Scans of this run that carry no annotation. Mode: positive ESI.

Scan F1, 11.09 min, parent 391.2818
mass	89.039	125.000	152.016	169.004	195.109	227.055	230.041	239.200	279.243	292.167	305.769	330.296	375.267	391.276
INTENSITY	79	105	79	95	183	85	88	138	92	102	144	98	82	999

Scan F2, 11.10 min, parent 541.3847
mass	106.064	191.068	191.101	234.130	241.275	260.136	300.292	310.308	388.287	538.391	539.335	539.370	539.427	541.388
INTENSITY	38	43	42	37	30	44	68	34	32	45	47	175	76	999

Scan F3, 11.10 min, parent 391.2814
mass	106.962	139.003	152.970	169.014	193.021	219.106	239.923	262.051	324.053	372.270	377.354	389.196	389.288	391.282
INTENSITY	60	66	68	82	68	110	79	77	82	74	79	71	66	999

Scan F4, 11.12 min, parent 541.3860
mass	191.073	234.124	264.270	282.280	300.286	366.403	503.406	523.385	538.320	538.402	538.476	539.364	539.422	541.387
INTENSITY	22	25	42	30	34	24	24	24	25	42	26	101	47	999

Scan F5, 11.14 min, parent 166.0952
mass	120.080	124.085	150.093	151.067	166.094
INTENSITY	352	317	113	82	999

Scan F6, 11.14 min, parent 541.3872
mass	97.100	106.062	152.040	181.137	234.119	262.156	264.269	282.283	524.387	538.452	539.363	539.409	539.481	541.386
INTENSITY	42	49	42	55	44	44	51	59	51	47	170	70	48	999

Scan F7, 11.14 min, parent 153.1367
mass	134.092	137.085	142.966	153.135
INTENSITY	101	101	72	999

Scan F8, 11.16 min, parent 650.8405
mass	144.065	186.074	204.083	264.268	265.273	309.009	366.137	367.143	597.217	647.437	647.486	648.434	648.507	650.840
INTENSITY	298	470	353	741	380	267	818	289	253	624	344	416	285	999

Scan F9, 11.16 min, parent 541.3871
mass	146.098	151.063	184.068	260.143	262.154	282.278	300.295	301.291	521.440	523.371	538.420	538.451	539.377	541.383
INTENSITY	74	77	107	79	179	138	297	74	94	92	166	142	199	999

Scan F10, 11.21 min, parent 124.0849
mass	80.049	116.123	124.085
INTENSITY	24	23	999

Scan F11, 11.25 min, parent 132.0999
mass	86.093	115.962	121.962	132.099
INTENSITY	999	31	46	946

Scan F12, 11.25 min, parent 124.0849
mass	78.032	80.046	115.965	124.086
INTENSITY	31	21	30	999

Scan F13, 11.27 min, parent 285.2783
mass	81.059	82.069	88.045	101.051	103.070	117.090	122.093	145.121	149.136	150.131	158.839	173.151	202.185	285.280
INTENSITY	92	106	106	117	202	113	110	106	202	81	124	113	142	999

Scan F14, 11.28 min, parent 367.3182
mass	365.303	367.318
INTENSITY	261	999

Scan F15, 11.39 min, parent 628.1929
mass	223.063	224.063	225.043	266.999	285.009	299.062	300.066	355.069	356.068	357.069	371.099	372.101	373.097	445.118
INTENSITY	594	155	416	195	250	447	141	868	224	158	999	483	277	354

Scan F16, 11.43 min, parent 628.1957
mass	223.062	225.043	266.998	285.009	297.083	299.062	300.064	355.070	356.070	359.029	371.101	372.100	373.098	445.120
INTENSITY	545	296	124	229	137	412	178	588	180	148	999	411	263	202

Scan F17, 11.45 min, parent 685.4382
mass	140.064	144.091	234.163	282.131	319.236	355.272	446.425	543.442	546.499	608.392	682.545	683.502	683.546	685.438
INTENSITY	33	33	32	28	39	62	30	29	27	33	50	51	52	999

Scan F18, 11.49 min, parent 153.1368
mass	110.069	153.136
INTENSITY	54	999

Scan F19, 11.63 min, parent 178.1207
mass	96.076	119.047	155.933	163.093	178.122
INTENSITY	46	200	75	84	999

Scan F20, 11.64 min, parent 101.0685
mass	76.929	97.998	101.070
INTENSITY	55	63	999

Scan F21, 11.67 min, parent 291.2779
mass	109.074	118.062	119.060	121.073	145.021	178.996	192.073	223.118	245.194	289.191	289.232	291.281
INTENSITY	49	68	51	119	44	34	70	40	44	34	44	999

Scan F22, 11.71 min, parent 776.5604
mass	146.982	184.072	294.315	307.304	385.275	386.277	392.293	393.307	597.488	635.536	721.480	774.530	774.630	776.565
INTENSITY	82	999	55	59	539	129	162	57	111	125	109	60	87	500

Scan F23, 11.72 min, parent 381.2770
mass	136.085	184.055	197.040	220.061	310.141	337.335	362.825	364.306	374.210	379.180	379.285	379.319	381.275
INTENSITY	92	128	80	52	64	100	64	48	104	92	48	244	999

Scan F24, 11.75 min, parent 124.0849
mass	81.071	83.057	124.085
INTENSITY	40	21	999

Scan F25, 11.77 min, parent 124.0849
mass	76.892	109.091	113.016	124.086
INTENSITY	24	23	15	999

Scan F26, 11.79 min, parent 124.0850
mass	107.049	115.963	124.085
INTENSITY	18	13	999

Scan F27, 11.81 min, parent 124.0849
mass	115.965	124.085
INTENSITY	58	999

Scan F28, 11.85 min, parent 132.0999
mass	86.093	87.095	88.002	106.012	109.018	112.015	114.082	115.965	121.964	132.098
INTENSITY	944	26	46	34	41	44	42	75	95	999

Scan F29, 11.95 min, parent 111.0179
mass	88.001	89.002	97.006	97.999	100.010	106.012	109.017
INTENSITY	792	324	999	563	133	80	505

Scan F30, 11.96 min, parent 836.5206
mass	99.078	107.084	123.114	131.086	184.072	185.079	652.623	670.646	671.630	695.504	696.510	833.594	834.604	836.529
INTENSITY	72	69	134	70	999	86	100	91	122	692	318	79	342	627

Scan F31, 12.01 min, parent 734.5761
mass	184.072	185.075	264.265	282.279	300.288	536.504	554.516	555.518	572.526	573.529	731.608	732.555	732.610	734.575
INTENSITY	999	42	46	102	40	33	122	48	484	163	346	164	172	53

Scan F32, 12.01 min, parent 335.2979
mass	83.086	106.063	122.083	123.088	123.110	137.896	149.135	172.974	177.127	262.130	275.254	289.264	317.296	318.297
INTENSITY	146	832	407	133	210	146	189	141	210	141	129	133	999	141

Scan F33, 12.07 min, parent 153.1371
mass	109.071	110.069	111.054	135.067	153.138
INTENSITY	92	144	96	65	999

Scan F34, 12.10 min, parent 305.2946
mass	93.065	109.070	109.100	117.093	121.071	136.090	137.106	161.085	180.101	243.209	290.260	303.224	303.246	305.297
INTENSITY	29	54	34	23	31	24	24	63	29	53	36	25	22	999

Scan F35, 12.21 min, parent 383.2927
mass	99.045	106.062	149.128	163.113	175.149	179.144	205.110	309.270	338.353	370.180	381.260	381.311	381.366	383.291
INTENSITY	60	128	68	55	53	86	58	73	68	83	118	199	68	999

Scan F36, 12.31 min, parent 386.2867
mass	79.052	106.063	107.072	108.019	109.069	131.092	155.066	187.144	204.195	220.207	255.214	314.089	368.353	386.291
INTENSITY	42	999	109	55	78	55	38	49	62	47	47	40	62	138

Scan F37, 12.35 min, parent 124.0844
mass	123.089	124.036	124.085	124.391
INTENSITY	96	216	999	37

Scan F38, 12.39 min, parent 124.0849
mass	78.029	80.045	83.059	116.964	124.085
INTENSITY	19	20	27	19	999

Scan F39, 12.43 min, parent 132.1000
mass	86.093	87.097	107.049	111.006	115.958	121.963	123.966	132.100
INTENSITY	641	41	31	51	23	123	57	999

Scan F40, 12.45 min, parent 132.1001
mass	86.094	111.017	120.024	121.965	123.965	132.100
INTENSITY	449	35	43	89	23	999

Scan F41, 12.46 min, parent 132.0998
mass	86.094	86.958	87.093	87.124	87.996	111.019	115.958	121.965	132.101
INTENSITY	999	28	55	53	65	61	41	289	938

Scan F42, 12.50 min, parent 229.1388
mass	83.056	88.073	119.976	124.989	142.989	148.086	159.087	162.968	163.965	171.076	171.099	186.977	204.998	229.139
INTENSITY	23	24	24	32	18	23	32	18	55	19	23	101	25	999

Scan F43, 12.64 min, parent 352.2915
mass	124.997	182.114	184.070	185.081	262.222	264.270	265.226	265.265	267.270	291.164	308.191	330.683	335.317	343.282
INTENSITY	114	117	828	142	96	999	121	160	89	128	100	100	100	334

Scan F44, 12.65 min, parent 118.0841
mass	94.939	95.941	100.037	100.073	118.085
INTENSITY	89	51	144	72	999

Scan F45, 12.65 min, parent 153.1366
mass	111.088	115.961	153.139
INTENSITY	51	85	999

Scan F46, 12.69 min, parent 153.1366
mass	95.046	96.087	125.106	137.027	153.136
INTENSITY	58	47	29	44	999

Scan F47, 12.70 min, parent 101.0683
mass	99.506	101.070
INTENSITY	108	999

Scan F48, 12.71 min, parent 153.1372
mass	110.067	112.074	153.137
INTENSITY	65	75	999

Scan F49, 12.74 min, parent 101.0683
mass	98.003	101.068
INTENSITY	38	999

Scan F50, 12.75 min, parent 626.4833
mass	115.084	189.122	194.129	247.165	289.177	318.217	346.246	347.305	365.318	383.327	384.326	623.468	624.476	626.483
INTENSITY	125	34	36	85	38	87	67	43	72	38	36	38	57	999

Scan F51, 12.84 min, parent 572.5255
mass	97.099	252.267	264.269	265.256	272.260	282.279	283.285	300.289	536.496	537.506	554.510	555.516	556.496	572.527
INTENSITY	50	45	176	87	45	497	70	172	60	43	328	127	44	999

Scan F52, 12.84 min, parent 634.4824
mass	101.070	271.224	272.221	285.243	286.244	364.262	493.466	525.467	543.471	615.536	631.487	631.522	632.526	634.483
INTENSITY	218	999	140	193	110	214	305	159	127	114	282	274	201	624

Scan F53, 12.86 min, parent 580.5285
mass	263.237	264.266	282.279	300.290	301.293	318.302	544.501	561.482	562.524	563.521	577.451	577.508	578.444	580.533
INTENSITY	61	96	402	201	132	81	60	69	246	242	80	109	75	999

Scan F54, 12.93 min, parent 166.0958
mass	124.085	125.088	148.085	166.095
INTENSITY	365	112	293	999

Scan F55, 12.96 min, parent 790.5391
mass	97.099	145.101	184.073	185.076	645.493	646.492	649.522	650.526	651.532	725.566	786.511	787.525	788.618	790.541
INTENSITY	50	43	460	32	39	44	999	335	89	27	54	50	42	789

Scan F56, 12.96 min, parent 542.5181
mass	238.256	250.254	251.257	264.269	268.262	282.276	300.285	492.477	504.479	522.488	523.489	524.503	540.510	542.515
INTENSITY	93	513	138	410	212	184	286	109	167	443	255	331	105	999

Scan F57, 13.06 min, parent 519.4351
mass	151.114	227.224	280.237	299.063	319.203	466.430	482.399	484.430	501.466	516.357	516.453	517.064	517.476	519.439
INTENSITY	42	34	35	36	31	35	34	53	41	47	65	35	63	999

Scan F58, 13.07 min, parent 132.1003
mass	86.094	114.065	116.970	121.962	132.100
INTENSITY	999	43	91	162	832

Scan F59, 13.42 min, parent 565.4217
mass	252.267	258.161	264.267	265.257	282.279	300.289	330.256	405.370	529.496	544.514	545.500	547.510	562.455	565.423
INTENSITY	114	208	415	99	595	513	182	94	106	264	260	129	96	999

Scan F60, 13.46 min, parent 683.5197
mass	223.130	264.133	299.257	319.189	376.254	497.432	585.480	634.201	674.616	681.473	681.542	681.586	681.696	683.522
INTENSITY	22	24	28	24	27	21	21	21	21	61	33	30	23	999

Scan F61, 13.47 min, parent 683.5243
mass	138.130	189.118	225.225	263.156	297.230	308.117	434.249	449.085	513.714	545.495	610.353	681.016	681.534	683.523
INTENSITY	26	26	25	27	25	25	25	24	26	25	29	27	54	999

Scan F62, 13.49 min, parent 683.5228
mass	121.100	183.058	214.162	245.147	263.153	300.277	305.271	603.380	674.512	680.482	680.513	680.999	681.503	683.524
INTENSITY	22	23	22	34	36	22	31	25	22	48	54	23	67	999

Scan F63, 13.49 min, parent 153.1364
mass	113.104	125.107	153.138
INTENSITY	51	51	999

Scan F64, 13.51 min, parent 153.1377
mass	93.043	95.065	111.043	153.136
INTENSITY	91	98	51	999

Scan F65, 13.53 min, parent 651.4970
mass	190.132	235.184	256.262	259.204	273.125	307.261	309.277	322.319	344.230	346.248	555.518	580.546	649.481	651.496
INTENSITY	38	29	33	55	31	44	26	28	101	93	29	26	63	999

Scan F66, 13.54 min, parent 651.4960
mass	144.083	187.105	275.165	285.236	301.178	302.177	307.260	344.232	345.228	346.245	648.421	648.512	649.474	651.494
INTENSITY	28	31	28	39	87	31	26	93	36	70	33	55	92	999

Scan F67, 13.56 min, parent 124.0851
mass	107.060	124.086
INTENSITY	16	999

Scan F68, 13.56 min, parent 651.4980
mass	179.101	259.170	275.168	307.266	330.252	344.233	345.233	346.243	613.523	648.518	649.443	649.487	649.555	651.497
INTENSITY	39	42	43	81	69	208	44	58	39	59	33	84	43	999

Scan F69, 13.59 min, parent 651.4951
mass	76.073	135.123	175.145	285.243	307.265	315.204	344.234	346.253	648.434	648.530	649.452	649.503	649.550	651.498
INTENSITY	57	57	90	94	119	52	412	146	96	55	84	100	84	999

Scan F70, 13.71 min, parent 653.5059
mass	157.020	173.096	259.202	274.161	330.250	345.227	346.245	417.214	632.552	634.521	638.616	650.498	651.494	653.508
INTENSITY	51	48	110	50	59	89	168	50	57	65	54	87	418	999

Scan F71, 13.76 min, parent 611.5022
mass	97.102	264.272	282.279	330.258	421.329	505.446	511.415	547.455	596.508	608.422	609.426	609.485	609.552	611.496
INTENSITY	54	51	78	83	71	63	56	75	75	848	428	646	80	999

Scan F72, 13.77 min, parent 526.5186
mass	111.115	135.081	144.078	145.103	252.273	282.275	285.248	300.295	301.296	328.322	451.419	508.509	522.564	523.445
INTENSITY	247	247	288	309	257	453	216	999	268	494	227	556	247	494

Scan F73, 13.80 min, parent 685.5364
mass	101.070	102.127	137.057	211.980	224.130	229.943	252.273	264.270	445.335	545.413	682.551	682.607	683.530	685.538
INTENSITY	201	34	40	42	33	29	61	34	39	45	64	55	156	999

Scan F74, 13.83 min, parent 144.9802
mass	80.936	121.963	123.967	131.961	133.954	144.981
INTENSITY	48	999	66	224	111	868

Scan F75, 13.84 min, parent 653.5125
mass	190.132	207.133	234.161	247.177	317.212	330.257	372.286	473.505	521.536	611.420	637.089	650.449	651.516	653.510
INTENSITY	48	59	43	48	48	97	54	52	60	47	52	67	239	999

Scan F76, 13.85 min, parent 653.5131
mass	130.081	164.010	247.166	259.207	275.163	280.251	303.207	344.250	346.248	608.452	635.539	651.377	651.495	653.514
INTENSITY	21	27	62	31	44	25	29	26	58	25	28	22	53	999

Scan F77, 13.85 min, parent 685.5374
mass	91.051	101.071	195.065	228.068	282.276	330.264	334.284	399.267	460.276	624.012	642.435	682.550	683.527	685.541
INTENSITY	34	54	40	33	30	50	37	42	37	42	33	41	49	999

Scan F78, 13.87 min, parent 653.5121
mass	123.123	190.136	232.143	247.168	259.202	263.161	289.171	307.261	308.202	330.235	346.247	357.276	651.509	653.515
INTENSITY	37	39	49	43	45	44	46	52	42	41	73	35	136	999

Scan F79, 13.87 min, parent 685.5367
mass	101.068	102.124	250.085	336.334	374.239	374.374	416.957	485.382	486.392	642.423	682.556	682.621	683.518	685.541
INTENSITY	49	34	32	61	32	38	38	58	54	50	70	34	300	999

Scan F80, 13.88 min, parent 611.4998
mass	105.069	156.034	168.104	187.145	263.136	263.162	264.265	330.240	453.378	608.427	608.564	609.425	609.488	611.501
INTENSITY	28	35	35	38	39	74	32	40	30	29	55	63	247	999

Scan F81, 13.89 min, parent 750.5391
mass	164.010	184.073	330.281	361.273	364.264	390.272	463.212	609.524	610.531	703.445	746.509	747.513	748.521	750.546
INTENSITY	119	131	100	571	107	291	124	307	280	103	438	771	270	999

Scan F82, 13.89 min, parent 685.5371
mass	138.103	169.046	189.160	214.037	256.058	258.218	289.168	321.013	377.266	526.200	595.507	683.542	683.641	685.535
INTENSITY	31	32	25	27	35	25	32	28	32	32	29	77	32	999

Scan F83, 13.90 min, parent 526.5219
mass	81.062	145.997	264.265	265.280	267.277	270.279	270.319	271.292	282.247	282.279	283.277	300.253	300.291	526.521
INTENSITY	82	110	97	94	104	166	85	91	85	157	176	101	299	999

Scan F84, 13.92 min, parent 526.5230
mass	95.081	105.064	135.121	149.110	252.268	265.246	270.274	282.281	286.280	300.290	301.268	301.294	508.530	526.519
INTENSITY	38	37	56	38	51	40	81	158	38	96	46	73	81	999

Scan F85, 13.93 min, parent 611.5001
mass	133.102	145.100	159.118	223.127	263.150	304.295	423.365	471.391	512.414	558.180	608.499	608.566	609.491	611.501
INTENSITY	47	43	95	44	67	47	47	87	47	64	49	95	210	999

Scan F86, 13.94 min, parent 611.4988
mass	109.100	137.129	151.145	153.088	263.160	313.253	345.130	353.302	608.449	609.338	609.483	609.560	609.597	611.497
INTENSITY	64	50	43	42	121	40	42	45	77	50	727	43	53	999

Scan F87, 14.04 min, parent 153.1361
mass	111.087	136.111	153.137
INTENSITY	61	52	999

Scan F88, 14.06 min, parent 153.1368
mass	112.087	112.105	153.138
INTENSITY	73	82	999

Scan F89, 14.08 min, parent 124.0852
mass	123.091	123.112	123.962	124.038	124.085
INTENSITY	166	25	137	47	999

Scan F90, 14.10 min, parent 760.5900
mass	101.069	125.000	147.119	184.072	185.077	385.274	691.611	756.547	757.496	757.548	757.583	758.556	758.617	760.583
INTENSITY	36	55	40	999	110	39	33	48	63	100	102	58	62	457

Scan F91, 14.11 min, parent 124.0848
mass	83.060	124.085
INTENSITY	23	999

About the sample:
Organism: Mus musculus
MS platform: maXis
Preparation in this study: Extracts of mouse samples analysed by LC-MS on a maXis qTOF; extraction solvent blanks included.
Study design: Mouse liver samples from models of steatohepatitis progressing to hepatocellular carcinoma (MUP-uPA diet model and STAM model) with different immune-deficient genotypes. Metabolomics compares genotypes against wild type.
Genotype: Iga knockout
Model: MUP-uPA
Data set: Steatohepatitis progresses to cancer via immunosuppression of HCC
